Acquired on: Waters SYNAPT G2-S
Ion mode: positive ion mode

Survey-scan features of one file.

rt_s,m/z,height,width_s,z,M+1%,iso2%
803,630.270,7.6e2,9,-,-,-
803,659.235,7.0e2,13,-,-,-
803,503.205,5.0e2,6,-,-,-
803,533.235,6.2e2,9,-,-,-
803,545.216,5.7e2,3,-,-,-
803,400.137,5.4e2,7,-,-,-
803,502.193,5.2e2,17,-,-,-
803,364.139,5.0e2,5,-,-,-
803,551.250,5.7e2,4,-,-,-
803,610.178,5.7e2,4,-,-,-
803,447.130,5.5e2,8,-,-,-
803,762.208,4.4e2,4,-,-,-
804,611.173,5.3e2,7,-,-,-
804,908.243,4.7e2,5,-,-,-
805,834.222,5.9e2,7,-,-,-
805,621.286,4.5e2,10,-,-,-
807,564.266,6.9e2,2,-,-,-
807,329.097,4.6e2,6,-,-,-
807,307.125,6.9e2,7,-,-,-
807,574.244,4.3e2,5,-,-,-
807,485.198,4.3e2,5,-,-,-
807,194.115,7.4e2,15,-,-,-
807,416.149,4.6e2,10,-,-,-
807,647.296,4.4e2,7,-,-,-
808,556.237,6.3e2,3,-,-,-
808,166.084,5.0e2,3,-,-,-
808,731.277,4.7e2,4,-,-,-
808,604.271,6.2e2,5,-,-,-
808,433.157,5.5e2,17,-,-,-
808,741.298,5.0e2,29,-,-,-
808,199.105,8.2e2,11,-,-,-
808,785.334,6.7e2,8,-,-,-
808,615.199,4.8e2,37,-,-,-
809,615.204,5.3e2,6,-,-,-
809,675.318,4.5e2,1,-,-,-
809,422.183,4.5e2,3,-,-,-
809,397.138,4.5e2,1,-,-,-
809,545.217,4.4e2,7,-,-,-
809,564.269,4.9e2,4,-,-,-
809,462.199,4.8e2,3,-,-,-
809,682.343,4.8e2,7,-,-,-
809,356.107,4.6e2,3,-,-,-
809,462.181,5.4e2,17,-,-,-
809,647.306,4.8e2,1,-,-,-
809,518.167,4.7e2,17,-,-,-
809,528.190,4.4e2,15,-,-,-
809,772.341,8.1e2,2,-,-,-
809,621.276,5.1e2,7,-,-,-
810,487.498,6.3e2,5,-,-,-
810,524.219,5.6e2,19,-,-,-
810,364.136,5.3e2,10,-,-,-
810,686.234,5.2e2,7,-,-,-
810,445.177,4.2e2,5,-,-,-
810,515.204,5.9e2,1,-,-,-
810,351.150,5.5e2,8,-,-,-
810,761.207,5.4e2,22,-,-,-
810,834.231,5.2e2,4,-,-,-
810,309.003,4.7e2,10,-,-,-
810,462.204,4.7e2,2,-,-,-
810,616.254,4.3e2,9,-,-,-
810,621.283,4.8e2,3,-,-,-
811,644.266,5.5e2,5,-,-,-
811,573.229,7.1e2,8,-,-,-
811,493.225,6.3e2,4,-,-,-
811,599.231,4.4e2,2,-,-,-
811,471.171,4.5e2,10,-,-,-
811,515.209,7.1e2,5,-,-,-
811,648.278,6.1e2,8,1,39,-
811,467.227,4.2e2,16,-,-,-
812,786.331,4.9e2,4,-,-,-
813,550.247,7.1e2,3,1,45,-
813,270.141,4.5e2,7,-,-,-
813,295.124,4.4e2,7,-,-,-
813,659.229,4.9e2,4,-,-,-
813,470.129,4.4e2,3,-,-,-
813,485.197,4.4e2,2,-,-,-
813,362.365,5.3e2,1,-,-,-
813,682.337,4.6e2,2,-,-,-
814,501.195,7.2e2,2,-,-,-
814,701.306,6.4e2,8,-,-,-
814,158.949,6.1e2,16,-,-,-
814,635.295,5.8e2,5,-,-,-
814,908.241,4.9e2,19,-,-,-
814,675.308,5.2e2,4,-,-,-
814,551.255,4.5e2,3,-,-,-
814,648.288,5.0e2,4,-,-,-
814,589.202,4.5e2,9,-,-,-
814,745.332,5.9e2,3,-,-,-
814,621.287,5.4e2,2,-,-,-
814,180.100,5.2e2,23,-,-,-
814,374.335,5.0e2,24,-,-,-
814,356.110,6.8e2,11,-,-,-
814,537.260,5.6e2,20,-,-,-
815,556.233,5.2e2,12,-,-,-
815,505.231,4.6e2,2,-,-,-
815,701.301,6.0e2,15,-,-,-
815,752.223,5.6e2,3,-,-,-
815,576.264,5.3e2,25,-,-,-
815,681.844,4.6e2,3,-,-,-
815,434.188,4.5e2,1,-,-,-
815,906.245,5.7e2,3,1,84,-
815,489.200,5.0e2,12,-,-,-
815,746.344,4.2e2,8,-,-,-
815,523.234,4.2e2,9,-,-,-
815,834.225,8.1e2,2,-,-,-
815,187.142,4.3e2,3,-,-,-
815,560.233,4.2e2,2,-,-,-
816,544.163,4.7e2,8,-,-,-
817,503.204,4.4e2,2,-,-,-
817,240.229,8.2e2,4,-,-,-
817,362.362,5.0e2,5,-,-,-
817,757.272,4.6e2,2,-,-,-
817,208.094,8.6e2,3,-,-,-
817,258.275,5.0e2,10,-,-,-
817,715.301,4.8e2,15,-,-,-
817,577.244,6.5e2,10,-,-,-
817,595.257,5.3e2,2,-,-,-
818,186.055,8.3e2,7,-,-,-
818,759.317,4.2e2,3,-,-,-
818,644.272,5.1e2,5,-,-,-
818,688.275,4.8e2,6,-,-,-
819,329.102,7.3e2,8,-,-,-
819,630.268,7.2e2,11,-,-,-
819,280.113,4.5e2,9,-,-,-
819,359.118,8.3e2,6,-,-,-
819,486.180,5.1e2,5,-,-,-
819,801.308,4.5e2,24,-,-,-
819,556.238,5.4e2,5,-,-,-
819,246.075,4.5e2,10,-,-,-
819,559.225,4.3e2,4,-,-,-
820,505.225,5.2e2,5,-,-,-
820,326.373,4.9e2,10,-,-,-
821,111.090,5.4e2,4,-,-,-
822,550.252,7.2e2,4,-,-,-
822,659.239,6.3e2,6,-,-,-
822,374.140,5.9e2,5,-,-,-
822,524.221,5.2e2,15,-,-,-
822,753.375,4.8e2,4,-,-,-
822,275.090,4.6e2,7,-,-,-
822,599.227,5.9e2,13,-,-,-
822,303.085,4.6e2,3,-,-,-
822,564.259,5.3e2,7,-,-,-
822,670.268,4.8e2,5,-,-,-
822,545.217,4.5e2,8,-,-,-
823,324.149,7.6e2,4,-,-,-
823,686.197,5.3e2,4,-,-,-
823,648.283,5.1e2,6,-,-,-
823,447.132,4.9e2,6,-,-,-
823,280.091,5.9e2,2,-,-,-
823,444.172,8.5e2,17,1,31,-
823,557.220,4.3e2,21,-,-,-
824,906.239,4.4e2,2,-,-,-
824,833.223,7.9e2,4,-,-,-
824,560.231,5.0e2,7,-,-,-
824,670.258,4.3e2,5,-,-,-
824,286.306,4.2e2,4,-,-,-
824,615.194,4.2e2,2,-,-,-
825,723.352,4.9e2,3,-,-,-
825,272.089,4.2e2,5,-,-,-
825,816.380,4.2e2,4,-,-,-
825,533.238,4.8e2,12,-,-,-
825,682.341,6.2e2,5,-,-,-
825,324.141,5.0e2,2,-,-,-
825,400.141,4.4e2,5,-,-,-
826,378.159,5.5e2,3,-,-,-
826,635.296,4.6e2,10,-,-,-
826,678.465,4.5e2,3,-,-,-
827,489.188,5.1e2,2,-,-,-
827,523.234,4.7e2,7,-,-,-
827,270.141,4.5e2,6,-,-,-
827,307.124,5.8e2,13,-,-,-
827,258.275,4.7e2,10,-,-,-
827,374.336,4.5e2,6,-,-,-
827,329.107,6.1e2,7,-,-,-
827,832.220,5.7e2,4,-,-,-
827,686.236,5.5e2,5,-,-,-
828,668.339,5.7e2,1,-,-,-
828,687.285,4.8e2,4,-,-,-
828,518.167,4.5e2,14,-,-,-
828,324.142,4.8e2,7,-,-,-
828,681.841,4.8e2,4,-,-,-
828,589.201,4.7e2,5,-,-,-
828,675.313,4.6e2,1,-,-,-
828,242.281,5.0e2,6,-,-,-
828,573.230,5.8e2,4,-,-,-
828,280.115,5.7e2,4,-,-,-
828,686.194,5.3e2,3,-,-,-
828,834.224,4.6e2,9,-,-,-
828,751.210,4.5e2,2,-,-,-
829,487.500,5.4e2,17,-,-,-
829,611.173,5.1e2,5,-,-,-
829,433.158,4.8e2,2,-,-,-
829,337.139,8.5e2,3,-,-,-
829,286.306,4.4e2,3,-,-,-
829,506.208,7.6e2,5,-,-,-
829,630.270,7.5e2,6,-,-,-
829,730.272,7.0e2,8,-,-,-
829,416.152,5.1e2,7,-,-,-
829,505.230,4.8e2,6,-,-,-
829,684.186,7.3e2,3,-,-,-
829,324.148,5.7e2,4,-,-,-
830,528.189,4.3e2,21,-,-,-
830,604.273,6.0e2,3,-,-,-
830,296.291,5.3e2,6,-,-,-
830,715.301,5.0e2,12,-,-,-
830,701.309,8.0e2,13,-,-,-
830,361.136,4.3e2,10,-,-,-
830,719.314,4.3e2,5,-,-,-
831,346.124,6.8e2,4,-,-,-
831,746.341,5.4e2,11,-,-,-
831,454.152,4.9e2,5,-,-,-
831,545.216,4.8e2,7,-,-,-
831,668.335,4.3e2,2,-,-,-
831,452.199,7.0e2,11,-,-,-
831,630.274,6.7e2,5,-,-,-
831,701.301,6.3e2,9,-,-,-
831,186.054,6.2e2,2,-,-,-
831,329.100,6.2e2,5,-,-,-
831,615.201,4.3e2,8,-,-,-
831,608.297,6.5e2,7,-,-,-
831,741.298,5.4e2,8,-,-,-
831,485.199,4.6e2,9,-,-,-
831,686.232,4.2e2,7,-,-,-
832,603.262,7.1e2,3,-,-,-
832,856.369,5.7e2,5,-,-,-
832,715.303,5.0e2,10,-,-,-
832,510.248,4.4e2,15,-,-,-
832,586.243,4.3e2,11,-,-,-
833,648.283,6.1e2,9,-,-,-
833,670.819,5.0e2,7,-,-,-
833,800.066,8.6e2,4,2,61,-
833,621.285,6.1e2,7,-,-,-
833,533.234,5.4e2,3,-,-,-
833,808.061,5.3e2,4,1,67,-
833,511.738,4.9e2,6,-,-,-
834,556.233,7.2e2,15,-,-,-
834,422.187,6.3e2,19,-,-,-
834,812.330,4.3e2,4,-,-,-
834,811.061,5.5e2,5,-,-,-
834,439.212,4.5e2,19,-,-,-
834,626.291,4.3e2,5,-,-,-
835,519.222,8.6e2,4,-,-,-
835,635.299,6.0e2,11,-,-,-
835,766.093,5.5e2,8,-,-,-
835,136.060,7.9e2,5,-,-,-
835,59.060,7.7e2,8,-,-,-
835,758.218,6.5e2,5,-,-,-
835,520.231,5.2e2,8,-,-,-
835,505.225,4.7e2,8,-,-,-
835,489.198,4.5e2,8,-,-,-
835,324.147,7.7e2,3,-,-,-
835,409.176,7.4e2,9,-,-,-
835,559.228,7.1e2,5,1,55,-
835,533.239,6.5e2,5,-,-,-
835,675.306,5.4e2,7,-,-,-
835,280.092,5.1e2,10,-,-,-
835,800.073,4.9e2,6,2,100,-
835,471.176,4.8e2,7,-,-,-
835,433.157,4.4e2,5,-,-,-
835,745.331,4.2e2,9,-,-,-
838,206.991,7.8e2,19,-,-,-
838,591.270,6.5e2,5,-,-,-
838,686.188,5.8e2,13,-,-,-
838,180.099,5.5e2,8,-,-,-
838,557.217,5.5e2,5,-,-,-
839,502.193,5.4e2,7,-,-,-
839,668.339,5.0e2,6,-,-,-
839,485.196,4.9e2,3,-,-,-
839,730.267,4.5e2,5,-,-,-
839,378.159,4.2e2,5,-,-,-
839,610.173,7.5e2,17,-,-,-
839,832.233,5.5e2,2,-,-,-
839,486.182,5.1e2,21,-,-,-
839,351.150,4.7e2,25,-,-,-
839,595.253,4.6e2,6,-,-,-
839,417.161,7.5e2,14,-,-,-
839,98.974,4.5e2,4,-,-,-
840,741.297,7.3e2,9,-,-,-
840,280.114,6.3e2,3,-,-,-
840,400.137,6.3e2,12,-,-,-
840,670.262,6.2e2,20,-,-,-
840,647.297,4.8e2,10,-,-,-
840,685.191,7.6e2,2,-,-,-
840,515.208,5.8e2,15,-,-,-
840,835.226,5.4e2,2,-,-,-
840,324.151,4.8e2,2,-,-,-
840,687.287,4.5e2,3,-,-,-
841,660.241,4.7e2,11,-,-,-
841,506.210,8.2e2,5,-,-,-
841,817.403,4.7e2,2,-,-,-
842,812.332,4.7e2,5,-,-,-
842,320.112,4.7e2,4,-,-,-
843,391.148,8.8e2,1,-,-,-
843,801.306,5.9e2,17,-,-,-
843,329.105,5.5e2,2,-,-,-
843,757.270,4.3e2,5,-,-,-
843,730.269,6.5e2,8,-,-,-
843,307.124,5.6e2,18,-,-,-
843,364.137,4.5e2,4,-,-,-
843,715.295,4.2e2,3,-,-,-
843,648.280,5.9e2,12,-,-,-
843,772.339,5.5e2,2,-,-,-
843,730.277,5.9e2,6,-,-,-
843,615.197,5.0e2,9,-,-,-
843,356.109,4.7e2,7,-,-,-
843,242.281,4.4e2,5,-,-,-
844,632.829,4.7e2,2,-,-,-
844,668.340,4.2e2,2,-,-,-
844,686.236,4.2e2,9,-,-,-
844,409.180,5.4e2,5,-,-,-
844,510.246,4.2e2,3,-,-,-
844,489.181,4.5e2,3,-,-,-
844,356.112,5.9e2,16,-,-,-
844,471.172,5.6e2,7,-,-,-
844,786.336,4.7e2,3,-,-,-
844,600.280,4.6e2,3,-,-,-
844,573.237,4.6e2,2,-,-,-
845,214.249,6.7e2,9,-,-,-
845,560.237,4.7e2,1,-,-,-
845,280.113,4.6e2,13,-,-,-
845,324.146,6.7e2,12,-,-,-
845,732.369,4.4e2,2,-,-,-
845,462.178,4.4e2,3,-,-,-
845,685.193,8.2e2,11,-,-,-
845,833.227,7.1e2,26,-,-,-
845,524.219,5.4e2,14,-,-,-
845,810.409,5.1e2,4,-,-,-
845,633.213,4.5e2,3,-,-,-
845,631.269,4.2e2,2,-,-,-
845,741.296,6.0e2,6,-,-,-
845,280.092,5.5e2,2,-,-,-
845,431.156,5.0e2,2,-,-,-
846,489.199,5.0e2,2,-,-,-
846,544.163,4.3e2,14,-,-,-
846,778.595,8.6e2,2,2,121,-
846,149.025,7.8e2,3,-,-,-
846,180.100,6.0e2,8,-,-,-
846,675.303,4.8e2,8,-,-,-
846,660.238,4.3e2,4,-,-,-
846,208.094,6.4e2,23,-,-,-
846,954.410,4.4e2,3,-,-,-
847,785.333,7.8e2,7,-,-,-
847,556.240,6.6e2,3,-,-,-
847,507.210,5.4e2,2,-,-,-
847,789.584,5.4e2,3,-,-,-
847,180.995,4.3e2,7,-,-,-
847,559.233,8.1e2,10,-,-,-
847,779.580,8.0e2,3,-,-,-
847,834.223,5.1e2,20,-,-,-
847,562.174,4.5e2,10,-,-,-
847,519.222,6.4e2,4,-,-,-
847,715.300,5.7e2,5,-,-,-
847,470.128,4.6e2,9,-,-,-
847,752.229,4.4e2,4,-,-,-
848,462.200,5.0e2,13,-,-,-
848,538.263,5.8e2,8,-,-,-
848,728.348,5.5e2,4,-,-,-
848,295.126,4.6e2,4,-,-,-
848,668.340,4.4e2,4,-,-,-
848,1026.207,7.2e2,5,-,-,-
848,856.370,5.7e2,13,-,-,-
848,260.114,5.4e2,3,-,-,-
848,467.224,4.8e2,3,-,-,-
849,513.607,8.7e2,8,2,52,-
849,789.078,8.5e2,6,-,-,-
849,1106.173,5.8e2,7,-,-,-
849,798.054,5.3e2,2,-,-,-
849,687.289,4.9e2,4,-,-,-
849,599.223,4.5e2,8,-,-,-
849,533.222,4.4e2,5,-,-,-
849,769.102,7.7e2,5,-,-,-
849,459.469,7.3e2,18,-,-,-
849,576.261,5.7e2,32,-,-,-
849,573.228,5.6e2,9,-,-,-
849,771.364,4.6e2,2,-,-,-
849,577.242,7.4e2,9,-,-,-
849,817.109,6.4e2,8,2,89,-
849,505.226,5.9e2,22,-,-,-
849,800.071,5.4e2,4,2,64,-
849,644.266,5.4e2,33,-,-,-
849,830.349,5.2e2,3,-,-,-
849,604.266,4.3e2,2,-,-,-
850,630.270,8.3e2,11,-,-,-
850,779.570,7.0e2,1,2,117,-
850,786.337,5.7e2,5,-,-,-
850,447.131,5.6e2,11,-,-,-
850,790.073,5.4e2,4,-,-,-
850,528.190,4.6e2,6,-,-,-
850,486.182,4.3e2,5,-,-,-
850,674.317,8.0e2,5,-,-,-
850,502.194,5.7e2,13,-,-,-
850,762.374,5.3e2,6,-,-,-
850,753.376,4.7e2,6,-,-,-
850,503.207,4.5e2,6,-,-,-
850,670.822,4.2e2,2,-,-,-
850,346.127,8.4e2,10,-,-,-
850,417.160,8.3e2,7,-,-,-
850,781.382,5.6e2,5,-,-,-
850,467.227,5.5e2,6,-,-,-
850,397.138,4.2e2,4,-,-,-
